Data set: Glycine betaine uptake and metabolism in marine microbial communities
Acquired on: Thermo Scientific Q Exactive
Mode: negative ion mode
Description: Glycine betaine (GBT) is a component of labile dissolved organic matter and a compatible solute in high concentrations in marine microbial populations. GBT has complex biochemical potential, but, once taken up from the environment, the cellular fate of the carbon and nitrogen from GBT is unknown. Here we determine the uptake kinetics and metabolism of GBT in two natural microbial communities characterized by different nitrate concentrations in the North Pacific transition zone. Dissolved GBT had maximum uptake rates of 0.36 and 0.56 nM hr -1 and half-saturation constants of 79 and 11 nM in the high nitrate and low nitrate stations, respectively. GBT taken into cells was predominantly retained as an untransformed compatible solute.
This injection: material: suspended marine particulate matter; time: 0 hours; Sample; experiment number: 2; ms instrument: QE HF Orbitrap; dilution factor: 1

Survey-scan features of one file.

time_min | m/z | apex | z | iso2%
3.46 | 83.024 | 2.3e6 | - | -
3.46 | 109.040 | 2.1e6 | - | -
3.46 | 132.056 | 1.6e6 | - | -
3.46 | 82.040 | 1.5e6 | - | -
3.46 | 91.029 | 1.4e6 | - | -
3.46 | 65.013 | 1.2e6 | - | -
3.46 | 145.051 | 1.2e6 | - | -
3.46 | 92.024 | 1.2e6 | - | -
3.46 | 163.062 | 9.4e5 | - | -
3.46 | 186.078 | 8.1e5 | - | -
3.46 | 136.051 | 7.9e5 | - | -
3.54 | 106.040 | 5.6e6 | - | -
3.54 | 132.056 | 1.0e6 | - | -
3.60 | 94.979 | 1.6e6 | - | -
3.73 | 60.983 | 1.5e6 | - | -
3.76 | 61.000 | 8.8e5 | - | -
3.76 | 60.967 | 8.1e5 | - | -
3.80 | 116.927 | 1.7e6 | - | -
3.82 | 61.987 | 2.4e6 | - | -
3.84 | 60.988 | 7.4e6 | - | -
3.90 | 61.001 | 1.6e6 | - | -
3.93 | 116.927 | 1.8e6 | - | -
3.95 | 106.040 | 7.7e6 | - | -
3.95 | 107.035 | 1.8e6 | - | -
3.95 | 60.983 | 1.5e6 | - | -
3.95 | 91.029 | 9.5e5 | - | -
3.95 | 82.040 | 8.7e5 | - | -
4.02 | 60.983 | 1.5e6 | - | -
4.06 | 94.979 | 1.6e6 | - | -
4.07 | 61.000 | 1.5e6 | - | -
4.10 | 60.983 | 1.0e6 | - | -
4.14 | 106.040 | 1.1e7 | 1 | -
4.14 | 107.035 | 2.8e6 | - | -
4.14 | 83.024 | 2.5e6 | - | -
4.14 | 109.040 | 1.9e6 | - | -
4.14 | 91.029 | 1.5e6 | - | -
4.14 | 132.056 | 1.2e6 | - | -
4.14 | 82.040 | 1.1e6 | - | -
4.14 | 92.024 | 1.1e6 | - | -
4.14 | 65.013 | 9.9e5 | - | -
4.14 | 145.051 | 9.7e5 | - | -
4.14 | 61.114 | 8.1e5 | - | -
4.20 | 62.996 | 8.1e6 | - | -
4.20 | 61.000 | 1.5e6 | - | -
4.21 | 115.026 | 3.9e6 | 1 | -
4.23 | 114.019 | 2.2e6 | - | -
4.23 | 60.983 | 1.5e6 | - | -
4.25 | 126.904 | 1.2e6 | - | -
4.26 | 94.979 | 1.5e6 | - | -
4.33 | 60.983 | 1.7e6 | - | -
4.34 | 109.040 | 1.2e6 | - | -
4.34 | 82.040 | 8.5e5 | - | -
4.36 | 106.040 | 8.2e6 | 1 | -
4.36 | 107.035 | 1.9e6 | - | -
4.36 | 132.056 | 1.1e6 | - | -
4.36 | 91.029 | 1.0e6 | - | -
4.40 | 61.987 | 2.0e7 | - | -
4.40 | 209.949 | 1.6e6 | 1 | -
4.40 | 146.965 | 1.2e6 | - | -
4.50 | 60.967 | 8.5e5 | - | -
4.51 | 106.040 | 8.6e6 | - | -
4.51 | 83.024 | 2.6e6 | - | -
4.51 | 107.035 | 1.9e6 | - | -
4.51 | 109.040 | 1.8e6 | - | -
4.51 | 82.040 | 1.3e6 | - | -
4.51 | 91.029 | 1.0e6 | - | -
4.51 | 132.056 | 9.3e5 | - | -
4.51 | 145.051 | 8.4e5 | - | -
4.51 | 61.017 | 8.1e5 | - | -
4.53 | 61.000 | 1.5e6 | - | -
4.55 | 60.870 | 8.1e5 | - | -
4.58 | 60.983 | 1.5e6 | - | -
4.62 | 106.040 | 7.2e6 | - | -
4.62 | 107.035 | 1.8e6 | - | -
4.62 | 60.984 | 1.3e6 | - | -
4.62 | 109.040 | 1.1e6 | - | -
4.62 | 82.040 | 9.0e5 | - | -
4.62 | 91.029 | 8.7e5 | - | -
4.72 | 60.008 | 2.0e6 | - | -
4.75 | 61.001 | 1.5e6 | - | -
4.75 | 337.906 | 9.3e5 | - | -
4.77 | 61.987 | 5.8e6 | - | -
4.77 | 94.979 | 1.8e6 | - | -
4.83 | 60.996 | 7.4e6 | - | -
4.91 | 106.040 | 7.0e6 | 1 | -
4.91 | 132.056 | 1.1e6 | - | -
4.92 | 93.000 | 1.2e6 | - | -
4.95 | 60.983 | 1.4e6 | - | -
4.95 | 83.024 | 1.3e6 | - | -
4.95 | 109.040 | 9.3e5 | - | -
4.97 | 107.035 | 1.9e6 | - | -
5.00 | 61.017 | 9.5e5 | - | -
5.00 | 60.967 | 9.0e5 | - | -
5.05 | 60.983 | 1.4e6 | - | -
5.06 | 179.087 | 2.9e6 | 1 | -
5.16 | 106.040 | 6.6e6 | - | -
5.25 | 60.967 | 1.1e6 | - | -
5.31 | 61.987 | 2.5e6 | - | -
5.33 | 75.008 | 1.6e6 | - | -
5.35 | 106.040 | 5.5e6 | - | -
5.35 | 65.013 | 1.0e6 | - | -
5.47 | 61.987 | 2.1e6 | - | -
5.48 | 136.040 | 4.6e6 | 1 | -
5.54 | 94.980 | 2.7e6 | - | -
5.59 | 60.870 | 9.2e5 | - | -
5.62 | 60.983 | 1.6e6 | - | -
5.62 | 61.000 | 1.5e6 | - | -
5.77 | 106.040 | 7.9e6 | - | -
5.77 | 107.035 | 2.2e6 | - | -
5.77 | 61.001 | 1.5e6 | - | -
5.77 | 132.056 | 1.2e6 | - | -
5.77 | 109.040 | 1.1e6 | - | -
5.82 | 60.983 | 1.3e6 | - | -
5.85 | 61.000 | 1.6e6 | - | -
5.91 | 60.983 | 1.8e6 | - | -
5.93 | 61.987 | 2.3e6 | - | -
5.96 | 109.040 | 1.3e6 | - | -
5.99 | 60.983 | 1.6e6 | - | -
6.04 | 89.023 | 1.5e6 | - | -
6.04 | 60.983 | 1.5e6 | - | -
6.10 | 61.987 | 2.4e6 | - | -
6.14 | 106.040 | 1.3e7 | 1 | -
6.14 | 83.024 | 3.1e6 | - | -
6.14 | 107.035 | 2.8e6 | - | -
6.14 | 109.040 | 2.0e6 | - | -
6.14 | 82.040 | 1.9e6 | - | -
6.14 | 65.013 | 1.4e6 | - | -
6.14 | 132.056 | 1.3e6 | - | -
6.14 | 91.029 | 1.3e6 | - | -
6.14 | 145.051 | 1.2e6 | - | -
6.14 | 92.024 | 1.0e6 | - | -
6.25 | 106.040 | 1.7e7 | 1 | -
6.25 | 107.035 | 3.6e6 | - | -
6.25 | 83.024 | 3.2e6 | - | -
6.25 | 82.040 | 2.3e6 | - | -
6.25 | 91.029 | 2.1e6 | - | -
6.25 | 132.056 | 2.0e6 | - | -
6.25 | 92.024 | 1.6e6 | - | -
6.25 | 145.051 | 1.6e6 | - | -
6.25 | 65.013 | 1.5e6 | - | -
6.25 | 120.056 | 1.1e6 | - | -
6.25 | 121.051 | 9.1e5 | - | -
6.25 | 136.051 | 8.8e5 | - | -
6.25 | 163.062 | 8.6e5 | - | -
6.25 | 186.078 | 8.4e5 | - | -
6.31 | 61.000 | 1.5e6 | - | -
6.40 | 61.000 | 1.7e6 | - | -
6.42 | 60.967 | 9.6e5 | - | -
6.43 | 61.987 | 2.3e6 | - | -
6.43 | 61.001 | 8.6e5 | - | -
6.43 | 61.017 | 8.4e5 | - | -
6.46 | 60.870 | 8.1e5 | - | -
6.48 | 60.983 | 1.6e6 | - | -
6.59 | 106.040 | 5.5e6 | - | -
6.60 | 107.035 | 1.3e6 | - | -
6.62 | 61.987 | 2.3e6 | - | -
6.64 | 60.983 | 1.6e6 | - | -
6.65 | 61.002 | 8.7e5 | - | -
6.68 | 106.040 | 5.5e6 | - | -
6.68 | 107.035 | 1.7e6 | - | -
6.68 | 60.983 | 1.5e6 | - | -
6.68 | 60.967 | 9.6e5 | - | -
6.68 | 132.056 | 9.1e5 | - | -
6.70 | 61.987 | 2.4e6 | - | -
6.79 | 60.983 | 1.4e6 | - | -
6.95 | 61.000 | 1.4e6 | - | -
7.04 | 124.990 | 3.2e6 | 1 | 26
7.07 | 61.987 | 2.5e6 | - | -
7.11 | 94.979 | 2.0e6 | - | -
7.12 | 60.983 | 1.3e6 | - | -
7.15 | 61.987 | 2.7e6 | - | -
7.23 | 106.040 | 6.2e6 | 1 | -
7.23 | 107.035 | 1.8e6 | - | -
7.23 | 132.056 | 1.3e6 | - | -
7.29 | 61.001 | 1.0e6 | - | -
7.39 | 60.988 | 6.7e6 | - | -
7.39 | 107.035 | 2.9e6 | - | -
7.39 | 132.056 | 1.4e6 | - | -
7.39 | 121.051 | 9.6e5 | - | -
7.50 | 178.843 | 2.3e6 | - | -
7.50 | 61.000 | 1.6e6 | - | -
7.53 | 303.682 | 1.4e6 | - | -
7.53 | 60.983 | 1.4e6 | - | -
7.54 | 80.916 | 3.8e7 | - | -
7.54 | 78.918 | 3.2e7 | - | -
7.56 | 106.040 | 6.9e6 | 1 | -
7.56 | 83.024 | 2.1e6 | - | -
7.56 | 262.739 | 1.8e6 | - | -
7.56 | 107.035 | 1.8e6 | - | -
7.56 | 109.040 | 1.6e6 | - | -
7.56 | 91.029 | 1.2e6 | - | -
7.56 | 65.013 | 1.1e6 | - | -
7.56 | 132.056 | 9.3e5 | - | -
7.56 | 82.040 | 8.4e5 | - | -
7.56 | 145.051 | 7.9e5 | - | -
7.59 | 264.737 | 2.2e6 | - | -
7.59 | 60.984 | 1.4e6 | - | -
7.60 | 142.916 | 4.5e6 | - | -
7.60 | 140.918 | 4.2e6 | - | -
7.60 | 60.967 | 9.0e5 | - | -
